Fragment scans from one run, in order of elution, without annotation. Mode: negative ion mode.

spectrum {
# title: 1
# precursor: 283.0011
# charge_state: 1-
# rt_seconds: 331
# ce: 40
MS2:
(87.008 | 677);
(96.959 | 9999);
(102.985 | 602);
(109.016 | 667);
(128.995 | 758);
(159.006 | 917);
(178.994 | 629);
(179.014 | 1088);
(194.987 | 1327);
(203.128 | 1082);
(222.981 | 1238);
(242.987 | 858);
(262.994 | 1258);
(283.001 | 4289)
}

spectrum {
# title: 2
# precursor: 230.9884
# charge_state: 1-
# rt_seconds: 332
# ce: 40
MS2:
(94.993 | 378);
(99.004 | 357);
(116.995 | 2910);
(126.999 | 363);
(144.989 | 695);
(147.005 | 555);
(154.993 | 852);
(163.001 | 408);
(166.992 | 417);
(182.987 | 3423);
(190.995 | 1100);
(210.984 | 2370);
(211.003 | 1090);
(230.991 | 9999)
}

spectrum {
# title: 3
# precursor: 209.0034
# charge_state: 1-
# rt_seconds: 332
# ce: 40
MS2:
(92.995 | 9999);
(104.995 | 2084);
(118.992 | 1460);
(125.001 | 2810);
(140.995 | 2378);
(142.992 | 2876);
(145.007 | 4087);
(150.031 | 4060);
(161.003 | 1692);
(168.993 | 1438);
(180.992 | 2114);
(188.999 | 4370);
(194.024 | 1935);
(209.006 | 4838)
}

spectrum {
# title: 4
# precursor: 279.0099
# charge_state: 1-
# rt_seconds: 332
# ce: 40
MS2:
(59.013 | 2929);
(96.959 | 3674);
(116.996 | 1883);
(166.994 | 1893);
(167.107 | 2639);
(175.003 | 1870);
(190.993 | 4033);
(192.992 | 1756);
(195.009 | 2822);
(199.001 | 2512);
(211.097 | 9999);
(218.986 | 3232);
(238.996 | 3488);
(259.005 | 2834)
}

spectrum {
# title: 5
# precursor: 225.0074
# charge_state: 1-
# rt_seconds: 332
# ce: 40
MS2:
(59.013 | 4907);
(92.995 | 986);
(113.060 | 666);
(128.995 | 970);
(140.996 | 779);
(153.091 | 1008);
(156.990 | 819);
(157.050 | 885);
(176.997 | 1066);
(184.987 | 646);
(204.993 | 1722);
(208.976 | 7289);
(209.998 | 598);
(225.007 | 9999)
}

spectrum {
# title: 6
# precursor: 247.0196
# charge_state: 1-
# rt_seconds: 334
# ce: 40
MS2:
(99.004 | 2037);
(111.080 | 3358);
(119.010 | 2238);
(140.995 | 3133);
(173.081 | 3281);
(178.992 | 9999);
(179.032 | 7479);
(187.001 | 2775);
(198.983 | 2273);
(199.002 | 4509);
(206.990 | 7679);
(207.009 | 2826);
(226.997 | 7679);
(227.016 | 2895)
}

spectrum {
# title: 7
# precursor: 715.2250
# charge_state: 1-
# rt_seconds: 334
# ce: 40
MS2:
(154.012 | 748);
(160.054 | 1698);
(175.078 | 1443);
(197.047 | 1421);
(215.010 | 9999);
(291.000 | 866);
(300.978 | 1774);
(329.143 | 1448);
(341.094 | 3235);
(500.408 | 918);
(555.269 | 918);
(671.240 | 1676)
}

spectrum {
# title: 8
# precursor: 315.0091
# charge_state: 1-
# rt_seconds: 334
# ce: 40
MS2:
(116.995 | 2960);
(151.002 | 2519);
(171.008 | 3662);
(178.995 | 2176);
(179.034 | 2223);
(182.990 | 2555);
(191.015 | 4594);
(206.990 | 2337);
(211.021 | 2191);
(215.830 | 3125);
(215.857 | 2547);
(230.987 | 2425);
(295.006 | 2431);
(315.009 | 9999)
}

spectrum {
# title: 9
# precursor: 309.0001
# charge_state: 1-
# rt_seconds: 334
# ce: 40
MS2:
(96.959 | 2885);
(128.997 | 1269);
(152.998 | 1477);
(156.992 | 1242);
(161.003 | 1511);
(176.999 | 1354);
(200.999 | 1769);
(204.993 | 2021);
(225.001 | 1365);
(240.992 | 1708);
(241.014 | 1350);
(268.990 | 2649);
(288.997 | 1999);
(308.999 | 9999)
}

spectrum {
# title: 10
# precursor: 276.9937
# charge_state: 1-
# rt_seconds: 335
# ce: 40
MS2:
(116.995 | 2886);
(140.995 | 3314);
(164.996 | 2673);
(168.993 | 3696);
(188.998 | 5298);
(192.989 | 7566);
(209.005 | 2576);
(212.996 | 6541);
(216.992 | 5449);
(228.993 | 3241);
(237.000 | 3542);
(256.988 | 5005);
(257.014 | 2735);
(276.997 | 9999)
}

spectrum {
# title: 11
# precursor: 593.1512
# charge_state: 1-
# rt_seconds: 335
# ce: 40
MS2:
(59.013 | 715);
(190.029 | 693);
(207.067 | 734);
(223.062 | 689);
(227.037 | 1793);
(229.052 | 911);
(253.109 | 756);
(255.031 | 3100);
(265.074 | 943);
(269.049 | 746);
(284.033 | 4848);
(285.040 | 5786);
(301.004 | 1172);
(593.151 | 9999)
}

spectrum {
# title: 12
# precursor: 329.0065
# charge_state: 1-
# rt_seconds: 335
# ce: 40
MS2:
(128.996 | 3610);
(140.996 | 3349);
(156.992 | 4700);
(161.003 | 5051);
(176.997 | 6679);
(181.011 | 3913);
(197.004 | 4255);
(204.990 | 5564);
(216.813 | 9999);
(225.001 | 7639);
(240.993 | 3904);
(245.007 | 4706);
(268.989 | 4181);
(308.998 | 3688)
}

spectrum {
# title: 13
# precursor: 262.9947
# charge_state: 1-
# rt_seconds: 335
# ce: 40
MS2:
(95.951 | 2333);
(128.997 | 5328);
(156.990 | 2307);
(166.992 | 5458);
(178.995 | 3267);
(194.990 | 8420);
(202.997 | 2756);
(214.993 | 2794);
(216.060 | 3697);
(222.985 | 6956);
(223.004 | 3575);
(242.991 | 7186);
(243.015 | 4638);
(262.997 | 9999)
}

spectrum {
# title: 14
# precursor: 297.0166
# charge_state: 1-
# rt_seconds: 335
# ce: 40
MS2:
(96.959 | 5231);
(116.994 | 6348);
(132.991 | 4371);
(164.998 | 4159);
(169.009 | 4390);
(188.998 | 7138);
(192.993 | 5894);
(209.006 | 4501);
(212.997 | 8597);
(216.992 | 9999);
(228.993 | 7239);
(236.999 | 6560);
(256.987 | 8318);
(277.020 | 5180)
}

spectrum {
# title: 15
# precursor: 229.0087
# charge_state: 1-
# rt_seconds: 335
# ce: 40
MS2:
(92.995 | 3675);
(116.995 | 1852);
(140.995 | 4966);
(142.994 | 2352);
(152.996 | 1886);
(161.003 | 4717);
(168.992 | 2277);
(180.992 | 3646);
(181.010 | 2707);
(188.997 | 8990);
(208.986 | 3015);
(209.006 | 7406);
(214.983 | 3571);
(229.013 | 9999)
}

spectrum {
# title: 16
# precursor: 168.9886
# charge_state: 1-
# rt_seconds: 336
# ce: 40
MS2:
(68.995 | 83);
(92.994 | 325);
(99.005 | 85);
(104.996 | 54);
(119.011 | 98);
(120.991 | 185);
(125.061 | 50);
(128.995 | 1221);
(140.996 | 212);
(148.987 | 189);
(149.003 | 521);
(149.023 | 51);
(168.989 | 9999)
}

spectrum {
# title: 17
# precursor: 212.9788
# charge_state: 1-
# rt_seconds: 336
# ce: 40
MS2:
(116.994 | 696);
(128.995 | 355);
(129.014 | 262);
(142.992 | 351);
(144.990 | 1146);
(145.008 | 237);
(151.112 | 281);
(152.995 | 320);
(164.996 | 1124);
(168.988 | 9999);
(172.985 | 769);
(173.002 | 513);
(192.990 | 2209);
(193.009 | 702)
}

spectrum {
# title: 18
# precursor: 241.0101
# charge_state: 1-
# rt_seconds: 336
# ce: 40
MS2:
(104.995 | 2104);
(116.995 | 4196);
(137.001 | 8959);
(152.995 | 2472);
(154.992 | 8544);
(157.007 | 9164);
(173.004 | 2761);
(177.016 | 3286);
(180.993 | 3879);
(192.992 | 3430);
(200.997 | 5424);
(220.987 | 9999);
(221.006 | 6166);
(241.014 | 9911)
}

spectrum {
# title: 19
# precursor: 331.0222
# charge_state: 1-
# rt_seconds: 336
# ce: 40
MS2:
(140.996 | 5369);
(143.012 | 6220);
(159.007 | 6141);
(163.017 | 6729);
(166.995 | 6230);
(178.994 | 9967);
(187.001 | 8671);
(206.989 | 7381);
(207.009 | 9563);
(227.016 | 6362);
(247.023 | 5676);
(267.029 | 5034);
(290.995 | 6906);
(301.001 | 9999)
}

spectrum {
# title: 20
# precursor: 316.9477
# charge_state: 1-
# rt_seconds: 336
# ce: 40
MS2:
(112.984 | 9999);
(116.995 | 1761);
(144.990 | 1168);
(164.996 | 2005);
(166.992 | 1164);
(169.007 | 1810);
(180.974 | 1315);
(192.991 | 1911);
(212.998 | 2116);
(214.812 | 2440);
(214.993 | 1224);
(232.982 | 1149);
(233.006 | 1250);
(276.990 | 1158)
}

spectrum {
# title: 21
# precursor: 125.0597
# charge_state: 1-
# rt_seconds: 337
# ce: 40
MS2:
(75.422 | 5810);
(84.804 | 6127);
(103.344 | 6547);
(107.907 | 6410);
(110.573 | 6269);
(125.060 | 9999)
}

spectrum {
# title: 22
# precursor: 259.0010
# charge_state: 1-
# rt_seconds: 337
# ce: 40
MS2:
(102.948 | 753);
(142.992 | 767);
(146.938 | 740);
(154.992 | 9999);
(174.998 | 7192);
(190.994 | 1792);
(192.989 | 3298);
(195.005 | 2333);
(199.003 | 979);
(211.001 | 670);
(218.990 | 2198);
(219.009 | 651);
(238.994 | 2700);
(259.002 | 3598)
}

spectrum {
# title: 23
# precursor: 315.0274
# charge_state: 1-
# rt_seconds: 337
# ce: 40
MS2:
(116.995 | 5292);
(171.008 | 7278);
(178.995 | 4277);
(187.001 | 3196);
(190.995 | 3491);
(191.014 | 6878);
(206.989 | 5762);
(211.019 | 4704);
(214.881 | 9999);
(230.987 | 5732);
(234.986 | 4114);
(254.992 | 5037);
(274.994 | 3494);
(295.005 | 5902)
}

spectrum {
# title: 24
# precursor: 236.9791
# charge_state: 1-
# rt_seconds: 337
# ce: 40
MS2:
(92.995 | 1072);
(121.029 | 3296);
(134.036 | 3405);
(142.992 | 1232);
(149.096 | 9735);
(152.998 | 1014);
(170.987 | 1130);
(176.998 | 948);
(178.026 | 2005);
(188.999 | 823);
(193.123 | 1560);
(197.005 | 1063);
(216.993 | 2477);
(236.982 | 9999)
}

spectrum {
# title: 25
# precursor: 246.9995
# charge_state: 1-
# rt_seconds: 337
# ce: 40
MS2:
(116.994 | 1993);
(130.992 | 2868);
(132.989 | 1478);
(140.995 | 2627);
(159.007 | 1356);
(178.992 | 8031);
(187.001 | 1776);
(198.983 | 1514);
(199.001 | 3247);
(206.990 | 6401);
(207.009 | 2590);
(226.994 | 7074);
(227.016 | 1666);
(247.003 | 9999)
}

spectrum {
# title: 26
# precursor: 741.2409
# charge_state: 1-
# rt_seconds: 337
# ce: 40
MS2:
(57.059 | 1321);
(160.054 | 1810);
(176.013 | 1816);
(177.835 | 1720);
(190.029 | 2416);
(191.036 | 2306);
(205.053 | 2944);
(216.091 | 4077);
(216.117 | 9999);
(274.150 | 1525);
(301.001 | 3501);
(359.695 | 1505);
(555.701 | 1614);
(655.929 | 1389)
}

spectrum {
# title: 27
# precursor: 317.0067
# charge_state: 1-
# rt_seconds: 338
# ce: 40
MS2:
(112.984 | 9999);
(116.994 | 1506);
(128.995 | 1132);
(144.990 | 1072);
(164.996 | 1736);
(169.009 | 1676);
(180.974 | 1042);
(192.991 | 1601);
(213.000 | 1872);
(214.952 | 2066);
(214.993 | 998);
(233.006 | 1311);
(284.974 | 1276);
(317.009 | 2171)
}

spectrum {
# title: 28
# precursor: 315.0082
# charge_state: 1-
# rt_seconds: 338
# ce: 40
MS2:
(116.995 | 1976);
(171.005 | 3476);
(178.994 | 1687);
(182.987 | 1997);
(191.014 | 3772);
(206.989 | 2654);
(211.017 | 1787);
(226.997 | 1572);
(230.991 | 2024);
(234.981 | 1959);
(254.992 | 1689);
(274.994 | 1871);
(295.006 | 2802);
(315.008 | 9999)
}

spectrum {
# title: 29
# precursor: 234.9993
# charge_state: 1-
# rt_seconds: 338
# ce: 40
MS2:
(68.995 | 1448);
(116.995 | 2815);
(128.995 | 3471);
(151.019 | 1265);
(166.992 | 7529);
(170.989 | 3708);
(175.002 | 1246);
(187.002 | 1538);
(194.989 | 8012);
(195.008 | 1794);
(206.990 | 1896);
(214.993 | 9999);
(215.014 | 2074);
(235.003 | 7197)
}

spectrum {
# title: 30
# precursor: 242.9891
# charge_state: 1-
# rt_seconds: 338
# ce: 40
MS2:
(116.995 | 1704);
(118.965 | 1390);
(128.996 | 8476);
(130.992 | 1454);
(146.960 | 7275);
(152.996 | 1867);
(166.992 | 2430);
(174.955 | 9999);
(182.990 | 1842);
(194.989 | 4477);
(202.996 | 2937);
(222.985 | 4001);
(223.003 | 2345);
(242.991 | 8778)
}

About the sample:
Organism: Triticum aestivum
Instrument: Thermo Q Exactive HF-X Orbitrap
Preparation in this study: Grains (100 mg) ground in liquid nitrogen, extracted with 80% methanol, diluted to 53% methanol. Hypersil Gold C18 column, 12-min gradient, Q Exactive HF-X, positive and negative polarity.
Study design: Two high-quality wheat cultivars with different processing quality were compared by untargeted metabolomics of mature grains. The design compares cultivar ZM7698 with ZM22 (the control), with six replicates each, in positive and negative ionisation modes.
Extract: 80% methanol
Material: grain
Strain: Zhengmai 7698
Method: negative polarity, C18
Data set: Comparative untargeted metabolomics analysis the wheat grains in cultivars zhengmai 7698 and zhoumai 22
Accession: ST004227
